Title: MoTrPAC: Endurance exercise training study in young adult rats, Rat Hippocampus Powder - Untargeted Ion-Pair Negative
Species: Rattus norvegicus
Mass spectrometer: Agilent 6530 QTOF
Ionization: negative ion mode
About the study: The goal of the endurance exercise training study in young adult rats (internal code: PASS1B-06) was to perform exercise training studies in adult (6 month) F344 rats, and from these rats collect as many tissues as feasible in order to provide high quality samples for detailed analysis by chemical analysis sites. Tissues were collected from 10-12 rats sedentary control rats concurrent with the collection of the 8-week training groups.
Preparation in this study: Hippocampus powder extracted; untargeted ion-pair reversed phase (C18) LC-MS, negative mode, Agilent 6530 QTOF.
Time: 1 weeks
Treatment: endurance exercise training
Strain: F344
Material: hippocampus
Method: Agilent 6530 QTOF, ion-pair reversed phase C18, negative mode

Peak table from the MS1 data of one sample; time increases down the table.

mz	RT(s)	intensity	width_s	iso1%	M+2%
742.395	912	1.2e3	4	-	-
744.408	912	1.2e3	8	-	-
493.339	912	1.1e3	10	-	-
469.029	912	9.8e2	12	-	-
527.338	913	3.3e3	5	-	-
389.309	913	3.0e3	27	-	-
1093.201	913	2.9e3	5	33	-
924.371	913	2.8e3	6	49	-
656.832	913	2.5e3	6	-	-
568.325	913	2.5e3	6	-	-
570.330	913	2.0e3	8	-	-
733.229	913	1.8e3	6	-	-
886.213	913	1.7e3	5	-	-
801.234	913	1.7e3	5	-	-
543.326	913	1.4e3	9	-	-
971.190	913	1.3e3	5	-	-
737.398	913	1.2e3	8	71	-
205.083	913	1.2e3	9	-	-
818.206	913	1.1e3	5	-	-
776.428	913	1.1e3	7	-	-
724.385	913	9.6e2	8	-	-
923.247	914	4.2e3	4	30	-
255.233	914	4.2e3	8	24	-
673.370	914	4.2e3	8	-	-
563.272	914	4.1e3	6	-	-
665.341	914	3.6e3	6	-	-
1008.225	914	3.0e3	5	41	-
716.258	914	2.4e3	6	-	-
496.313	914	2.4e3	8	53	-
1178.180	914	2.1e3	5	-	-
648.251	914	2.0e3	7	-	-
760.428	914	1.7e3	4	-	-
1104.683	914	1.7e3	6	76	-
469.284	914	1.7e3	6	-	-
458.349	914	1.6e3	6	-	-
709.368	914	1.4e3	10	-	-
513.309	914	1.3e3	5	-	-
482.333	914	1.3e3	5	-	-
758.347	914	1.3e3	10	-	-
772.363	914	1.2e3	11	51	-
805.635	914	1.0e3	8	-	-
903.183	914	9.7e2	4	-	-
607.336	914	9.5e2	7	-	-
747.342	914	9.4e2	6	-	-
684.408	915	3.6e3	9	-	-
662.366	915	3.0e3	7	-	-
670.393	915	2.5e3	10	42	-
613.288	915	2.0e3	5	-	-
652.384	915	1.8e3	7	-	-
792.188	915	1.6e3	7	-	-
130.945	915	1.6e3	7	-	-
586.336	915	1.2e3	8	-	-
767.409	915	1.2e3	9	-	-
631.336	915	9.8e2	7	-	-
622.235	916	2.7e3	7	-	-
1026.319	916	2.3e3	6	50	-
877.165	916	1.4e3	5	-	-
1080.675	916	1.4e3	5	-	-
753.387	916	1.4e3	10	43	-
494.334	916	1.2e3	6	-	-
868.220	916	1.1e3	5	-	-
610.317	916	1.1e3	13	-	-
1041.634	916	1.1e3	7	-	-
141.017	916	1.1e3	10	-	-
769.423	916	1.0e3	16	-	-
752.402	916	1.0e3	17	-	-
619.258	916	9.9e2	5	-	-
736.136	916	9.1e2	6	-	-
534.284	917	2.8e3	6	-	-
950.385	917	2.6e3	7	45	-
528.474	917	2.3e3	16	37	-
1032.588	917	2.2e3	6	60	-
1023.647	917	1.9e3	5	-	-
723.384	917	1.6e3	14	-	-
707.211	917	1.3e3	7	-	-
353.217	917	9.9e2	6	-	-
1182.713	917	9.3e2	4	-	-
698.276	917	9.1e2	7	-	-
718.354	918	3.9e3	7	40	-
1134.655	918	2.4e3	6	66	-
809.280	918	2.2e3	10	45	-
544.281	918	2.0e3	10	-	-
540.334	918	2.0e3	8	35	-
970.135	918	1.8e3	5	-	-
1131.680	918	1.7e3	6	47	-
803.330	918	1.6e3	9	-	-
1019.648	918	1.6e3	8	57	-
630.375	918	1.5e3	8	53	-
589.389	918	1.5e3	13	-	-
894.254	918	1.4e3	7	-	-
1117.566	918	1.3e3	5	-	-
802.447	918	1.2e3	7	-	-
772.549	918	1.2e3	5	-	-
112.986	918	1.0e3	7	-	-
390.313	918	1.0e3	20	-	-
227.202	919	3.5e3	5	-	-
143.991	919	3.2e3	10	-	-
724.303	919	2.8e3	10	62	-
806.304	919	1.7e3	9	33	-
351.220	919	1.5e3	5	-	-
